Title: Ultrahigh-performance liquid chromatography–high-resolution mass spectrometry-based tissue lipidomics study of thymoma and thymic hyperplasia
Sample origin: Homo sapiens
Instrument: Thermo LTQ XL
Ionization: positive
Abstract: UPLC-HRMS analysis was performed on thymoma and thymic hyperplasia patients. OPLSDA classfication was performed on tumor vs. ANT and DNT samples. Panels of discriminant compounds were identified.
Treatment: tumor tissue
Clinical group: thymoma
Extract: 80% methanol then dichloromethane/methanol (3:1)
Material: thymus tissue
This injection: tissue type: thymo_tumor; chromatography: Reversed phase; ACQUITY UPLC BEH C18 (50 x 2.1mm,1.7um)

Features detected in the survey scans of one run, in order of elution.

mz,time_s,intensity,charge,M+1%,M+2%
446.419,60,3.0e4,-,-,-
933.590,60,2.9e4,1,54,-
128.070,60,2.8e4,-,-,-
518.263,60,2.5e4,-,-,-
339.289,60,2.1e4,-,-,-
548.332,60,2.1e4,1,28,-
120.078,60,1.7e4,-,-,-
419.292,60,1.7e4,-,-,-
550.270,60,1.6e4,-,-,-
198.752,60,1.4e4,-,-,-
531.382,60,1.3e4,-,-,-
556.338,61,8.9e4,1,23,-
380.336,61,7.4e4,1,13,-
282.279,61,7.3e4,1,16,-
352.295,61,3.2e4,-,-,-
385.291,61,2.0e4,-,-,-
511.356,61,1.8e4,-,-,-
508.301,61,1.4e4,-,-,-
374.276,61,1.1e4,-,-,-
370.403,61,1.0e4,-,-,-
339.286,61,1.0e4,-,-,-
409.342,62,1.1e5,1,13,-
482.403,62,7.8e4,1,20,-
254.248,62,5.6e4,-,-,-
468.307,62,4.1e4,1,20,-
423.321,62,3.6e4,1,24,-
383.326,62,3.3e4,1,20,-
533.502,62,3.0e4,1,28,-
384.346,62,2.2e4,1,20,-
487.359,62,2.1e4,-,-,-
533.428,62,1.9e4,-,-,-
531.272,62,1.8e4,1,32,-
399.320,62,1.7e4,-,-,-
341.265,62,1.7e4,-,-,-
985.622,62,1.4e4,-,-,-
369.310,62,1.1e5,1,12,-
438.378,62,1.1e5,1,16,-
443.333,62,4.9e4,-,-,-
328.320,62,3.7e4,-,-,-
424.375,62,2.0e4,-,-,-
292.284,62,1.8e4,-,-,-
503.331,62,1.2e4,-,-,-
105.110,63,4.0e4,-,-,-
380.349,63,1.4e4,-,-,-
413.336,63,1.4e4,-,-,-
510.354,64,8.3e4,-,-,-
394.352,64,7.4e4,1,11,-
581.499,64,4.6e4,1,33,-
318.219,64,3.8e4,1,21,-
105.042,64,3.0e4,-,-,-
263.237,64,2.9e4,-,-,-
364.215,64,2.1e4,-,-,-
504.298,64,2.0e4,-,-,-
399.307,64,2.0e4,-,-,-
650.436,64,1.6e4,1,31,-
716.548,64,1.1e4,-,-,-
518.367,65,3.9e4,1,28,-
411.356,65,3.1e4,-,-,-
618.359,65,2.5e4,1,28,-
130.086,65,2.4e4,-,-,-
601.331,65,2.2e4,1,37,-
583.321,65,1.7e4,-,-,-
554.173,65,1.3e4,-,-,-
307.226,65,1.3e4,-,-,-
330.299,65,1.2e4,-,-,-
523.322,65,1.2e4,-,-,-
354.336,65,1.2e4,-,-,-
456.288,65,1.1e4,-,-,-
412.425,65,1.1e4,-,-,-
350.326,66,8.3e4,1,13,-
369.383,66,6.3e4,1,15,-
438.296,66,6.3e4,1,20,-
408.291,66,4.3e4,1,19,-
298.346,66,3.2e4,1,23,-
325.320,66,2.4e4,-,-,-
672.522,66,1.7e4,1,42,-
600.399,66,1.5e4,1,35,-
280.271,66,1.5e4,-,-,-
733.514,66,1.5e4,2,69,-
134.044,66,1.2e4,-,-,-
382.439,66,1.1e4,-,-,-
172.115,66,9.5e3,-,-,-
508.374,67,1.1e5,1,18,-
628.496,67,2.2e4,1,27,-
274.282,67,1.7e4,-,-,-
294.279,67,1.5e4,-,-,-
454.387,67,1.3e4,-,-,-
306.300,67,1.1e4,-,-,-
120.065,67,1.0e4,-,-,-
237.091,68,8.5e4,-,-,-
167.012,68,5.6e4,-,-,-
496.419,68,4.7e4,1,21,-
540.445,68,3.7e4,1,25,-
584.471,68,3.0e4,1,26,-
328.295,68,2.8e4,-,-,-
689.489,68,1.3e4,2,65,-
284.330,68,1.3e4,-,-,-
350.277,68,1.3e4,-,-,-
667.475,68,1.2e4,2,82,-
116.143,68,1.1e4,-,-,-
113.107,69,7.8e4,-,-,-
270.316,69,7.6e4,1,12,-
433.240,69,7.5e4,-,-,-
186.043,69,6.3e4,-,-,-
177.033,69,5.9e4,-,-,-
115.122,69,4.1e4,-,-,-
145.169,69,2.9e4,-,-,-
645.463,69,2.7e4,2,61,-
623.449,69,2.0e4,2,54,-
436.340,69,1.3e4,-,-,-
452.393,70,4.6e4,1,14,-
399.368,70,2.4e4,-,-,-
579.424,70,1.3e4,-,-,-
601.437,70,1.2e4,2,89,-
535.517,71,3.1e4,1,30,-
283.274,71,2.3e4,1,18,-
392.266,71,2.2e4,1,22,-
408.367,71,2.1e4,-,-,-
125.986,71,1.6e4,-,-,-
422.346,71,1.3e4,-,-,-
372.346,71,1.0e4,-,-,-
246.243,71,9.9e3,-,-,-
273.290,72,2.9e4,-,-,-
457.348,72,1.2e4,-,-,-
437.192,73,7.3e4,1,21,-
561.534,73,5.5e4,1,30,-
409.161,73,3.8e4,-,-,-
278.245,73,3.2e4,-,-,-
550.384,73,3.1e4,-,-,-
144.101,73,2.5e4,-,-,-
371.100,73,2.1e4,-,-,-
339.337,73,1.4e4,-,-,-
413.322,73,1.3e4,-,-,-
158.964,74,3.5e4,-,-,-
459.357,74,3.4e4,1,18,-
546.352,74,2.9e4,-,-,-
1047.731,74,2.8e4,1,73,-
563.523,74,2.6e4,-,-,-
938.573,74,2.5e4,1,41,-
448.184,74,1.8e4,-,-,-
427.297,74,1.6e4,1,40,-
159.027,74,1.3e4,-,-,-
398.434,74,1.3e4,1,33,-
274.282,74,1.1e4,-,-,-
454.169,74,9.4e3,-,-,-
230.248,75,6.5e4,1,12,-
1025.653,75,2.2e4,1,49,-
396.455,75,1.9e4,-,-,-
428.408,75,1.2e4,-,-,-
304.267,75,1.1e4,-,-,-
997.762,75,1.1e4,1,62,-
562.482,75,1.1e4,-,-,-
304.269,75,9.8e3,-,-,-
623.527,76,1.7e4,-,-,-
715.487,76,1.5e4,1,45,-
665.574,76,1.2e4,1,56,-
918.744,76,1.0e4,-,-,-
140.889,76,1.0e4,-,-,-
411.357,77,4.2e4,1,20,-
128.070,77,2.8e4,-,-,-
564.569,77,2.0e4,-,-,-
1005.686,77,1.2e4,-,-,-
147.112,78,6.8e4,-,-,-
282.271,78,3.7e4,-,-,-
437.372,78,2.8e4,1,28,-
196.866,78,2.3e4,-,-,-
647.501,78,1.9e4,1,65,-
458.304,78,1.5e4,-,-,-
723.160,78,1.2e4,2,111,-
682.516,78,1.0e4,-,-,-
133.096,78,9.9e3,-,-,-
353.265,78,7.0e4,1,15,-
534.354,78,5.1e4,1,30,-
917.782,78,3.1e4,1,73,19
563.579,78,1.8e4,1,37,-
397.341,78,1.4e4,-,-,-
310.310,78,1.2e4,-,-,-
228.196,78,1.1e4,-,-,-
318.240,78,1.1e4,-,-,-
634.536,79,4.4e4,1,33,-
366.230,79,3.1e4,-,-,-
691.526,79,2.5e4,-,-,-
408.307,79,2.1e4,-,-,-
996.760,79,2.0e4,-,-,-
625.531,79,1.9e4,1,38,-
707.500,79,1.8e4,1,27,-
686.570,79,1.8e4,1,34,-
244.190,79,1.4e4,-,-,-
469.386,79,1.3e4,1,29,-
406.327,79,1.2e4,-,-,-
348.310,79,1.1e4,-,-,-
340.393,80,1.1e5,1,24,-
370.276,80,7.1e4,1,17,-
364.341,80,2.3e4,-,-,-
196.863,80,1.9e4,-,-,-
983.605,80,1.2e4,1,54,-
369.310,80,1.1e4,-,-,-
546.435,81,4.9e4,1,25,-
296.294,82,4.8e4,1,18,-
320.315,82,1.2e4,-,-,-
876.657,82,1.0e4,-,-,-
308.294,83,2.6e4,-,-,-
589.564,83,1.7e4,1,49,-
560.369,83,1.6e4,1,36,-
832.631,83,1.1e4,1,50,-
835.582,83,9.5e3,2,138,-
113.107,85,8.1e4,-,-,-
788.606,85,1.2e4,1,48,-
628.192,86,2.9e4,1,37,26
196.869,86,9.3e3,-,-,-
111.091,87,5.9e4,-,-,-
162.112,87,3.6e4,-,-,-
791.558,87,1.2e4,2,94,-
510.390,88,5.3e4,1,19,-
204.123,88,3.2e4,-,-,-
391.403,88,1.8e4,1,32,-
744.580,88,1.2e4,1,35,-
113.107,89,8.8e4,-,-,-
769.544,89,1.7e4,2,84,-
262.253,89,1.1e4,-,-,-
747.532,90,2.7e4,2,63,-
410.471,90,2.6e4,1,14,-
586.385,90,1.6e4,1,27,-
357.335,90,1.4e4,-,-,-
500.465,90,1.0e4,1,34,-
725.519,91,3.7e4,2,71,-
700.554,91,1.5e4,1,38,-
125.986,92,2.8e4,-,-,-
104.070,92,2.4e4,-,-,-
456.403,92,1.9e4,1,19,-
115.122,93,6.9e4,-,-,-
703.506,93,4.4e4,2,62,-
656.528,93,1.7e4,1,33,-
356.326,94,2.6e4,1,11,-
186.043,96,7.5e4,1,5,-
681.493,96,6.1e4,2,65,-
382.342,97,1.8e4,1,18,-
612.502,97,1.5e4,1,31,-
177.033,98,1.0e5,1,2,-
659.480,98,7.4e4,2,52,-
130.158,98,2.9e4,-,-,-
116.143,98,2.6e4,-,-,-
100.111,98,1.9e4,-,-,-
324.216,98,1.0e4,-,-,-
114.091,98,1.0e4,-,-,-
145.169,99,4.8e4,1,4,-
436.341,99,3.1e4,-,-,-
125.107,99,2.0e4,-,-,-
113.107,100,1.1e5,-,-,-
167.012,100,8.3e4,-,-,-
637.467,100,7.2e4,2,56,-
250.956,100,3.3e4,-,-,-
139.122,100,2.6e4,-,-,-
184.180,100,1.8e4,-,-,-
143.154,100,1.2e4,-,-,-
328.320,100,9.5e3,1,30,-
568.476,101,1.3e4,1,27,-
500.466,102,6.7e4,1,17,-
615.453,102,5.2e4,2,42,-
565.565,103,7.1e4,1,26,-
355.331,103,2.6e4,-,-,-
172.133,103,1.6e4,-,-,-
311.305,103,1.1e4,1,16,-
450.377,103,1.1e4,-,-,-
447.324,103,1.0e4,1,22,-
368.246,104,9.5e3,-,-,-
284.288,104,9.4e3,-,-,-
306.277,105,5.1e4,1,11,-
301.321,106,8.5e4,1,12,-
615.578,106,2.3e4,1,28,-
1168.846,106,9.6e3,1,51,-
536.370,107,9.0e4,1,19,3
591.581,107,3.6e4,1,23,31
365.313,107,2.1e4,1,17,-
105.042,107,1.6e4,-,-,-
510.353,107,9.7e3,1,27,-
196.870,107,9.5e3,-,-,-
641.593,108,4.4e4,1,38,-
592.575,108,2.5e4,1,44,-
552.400,108,1.9e4,1,28,-
394.261,108,1.6e4,1,22,-
945.813,108,9.9e3,1,49,-
132.101,109,9.8e4,-,-,-
355.367,110,5.1e4,1,16,-
571.427,110,2.2e4,2,48,-
486.335,110,1.5e4,1,26,-
196.867,110,9.8e3,-,-,-
309.290,112,1.9e4,1,17,-
436.341,113,6.5e4,1,17,-
549.414,113,2.3e4,2,69,-
1080.795,113,9.5e3,1,59,-
562.385,114,7.2e4,1,22,4
424.486,115,1.3e4,1,19,-
333.278,115,1.0e4,1,22,-
527.401,116,2.0e4,2,62,-
1036.769,116,1.4e4,1,53,23
490.424,117,4.3e4,1,22,-
376.341,119,3.8e4,1,14,-
132.101,120,9.3e4,-,-,-
741.580,120,6.1e4,1,32,8
747.590,120,4.9e4,1,31,8
443.266,120,2.7e4,1,15,-
381.296,120,2.6e4,1,13,-
763.562,120,1.9e4,1,43,-
505.387,120,1.7e4,2,66,-
992.742,120,1.6e4,1,55,18
429.278,121,4.9e4,1,14,-
632.453,121,3.4e4,1,28,7
742.634,121,2.8e4,1,41,11
489.335,121,2.8e4,1,19,-
769.668,122,9.2e3,-,-,-
770.666,123,5.1e4,1,34,8
948.716,123,2.0e4,1,55,12
932.622,123,1.1e4,1,69,-
118.086,124,8.2e4,-,-,-
483.374,125,1.2e4,2,58,-
355.331,127,1.7e4,1,14,-
904.690,129,2.0e4,1,56,13
115.122,131,8.9e4,-,-,-
118.086,131,8.6e4,-,-,-
174.160,132,7.1e4,-,-,-
460.268,132,3.1e4,1,22,-
860.664,132,2.3e4,1,40,13
132.101,133,8.1e4,-,-,-
111.091,135,8.2e4,-,-,-
125.107,135,2.4e4,-,-,-
106.965,135,2.1e4,-,-,-
103.850,135,1.8e4,-,-,-
107.077,135,1.1e4,-,-,-
103.962,135,9.5e3,-,-,-
132.101,137,8.2e4,-,-,-
184.073,138,2.9e4,-,-,-
816.637,138,2.2e4,1,37,13
290.284,139,1.1e4,1,15,-
476.327,140,1.9e4,1,23,-
504.359,141,9.6e4,1,19,2
534.369,141,2.8e4,1,26,-
111.091,142,7.8e4,-,-,-
145.169,142,5.3e4,-,-,-
772.612,142,2.7e4,1,41,7
177.033,146,1.1e5,-,-,-
171.149,147,3.7e4,-,-,-
610.429,147,1.5e4,1,26,-
728.586,148,2.8e4,1,33,10
590.452,148,1.1e4,1,32,-
174.160,149,8.1e4,-,-,-
130.158,149,2.8e4,1,4,-
100.111,149,2.2e4,-,-,-
670.466,152,3.6e4,1,33,7
132.101,153,7.6e4,-,-,-
324.216,153,2.7e4,-,-,-
115.122,154,9.3e4,-,-,-
177.033,155,1.1e5,-,-,-
684.560,155,3.5e4,1,25,6
438.502,155,2.8e4,1,19,-
118.086,157,8.7e4,-,-,-
111.091,159,8.1e4,-,-,-
528.497,160,5.9e4,1,17,3
640.534,161,2.8e4,1,29,7
240.268,162,6.9e4,1,11,-
488.393,162,4.2e4,1,14,-
241.252,162,3.5e4,1,12,-
283.299,162,3.3e4,1,11,-
121.122,163,4.1e4,-,-,-
266.284,167,1.0e4,1,16,-
596.507,169,1.8e4,1,25,-
132.101,170,8.0e4,-,-,-
774.562,170,9.4e3,1,45,-
475.356,172,2.0e4,1,21,-
383.362,172,1.3e4,1,16,-
800.577,172,1.2e4,1,47,-
564.400,173,1.6e4,1,36,-
675.675,175,5.8e4,1,33,6
121.122,175,5.0e4,-,-,-
383.398,175,1.7e4,1,17,-
355.367,175,1.2e4,1,21,-
552.481,175,1.1e4,-,-,-
798.561,176,1.5e4,1,48,-
304.299,176,1.3e4,1,16,-
329.352,176,1.2e4,1,11,-
463.366,176,1.2e4,-,-,-
311.305,177,2.7e4,1,11,-
115.122,182,8.7e4,-,-,-
560.502,183,6.6e4,1,25,5
111.091,184,8.0e4,-,-,-
174.160,185,7.7e4,-,-,-
145.169,185,5.5e4,-,-,-
115.122,187,9.2e4,-,-,-
117.138,192,3.0e4,-,-,-
114.091,194,1.4e4,-,-,-
468.476,195,1.5e4,1,23,-
118.086,198,8.7e4,-,-,-
698.497,198,4.6e4,1,37,7
536.502,200,9.8e4,-,-,-
132.101,201,7.6e4,-,-,-
488.393,202,2.8e4,1,17,-
415.356,204,1.8e4,1,24,-
265.008,204,1.1e4,-,-,-
433.366,204,1.0e4,-,-,-
145.169,205,5.5e4,-,-,-
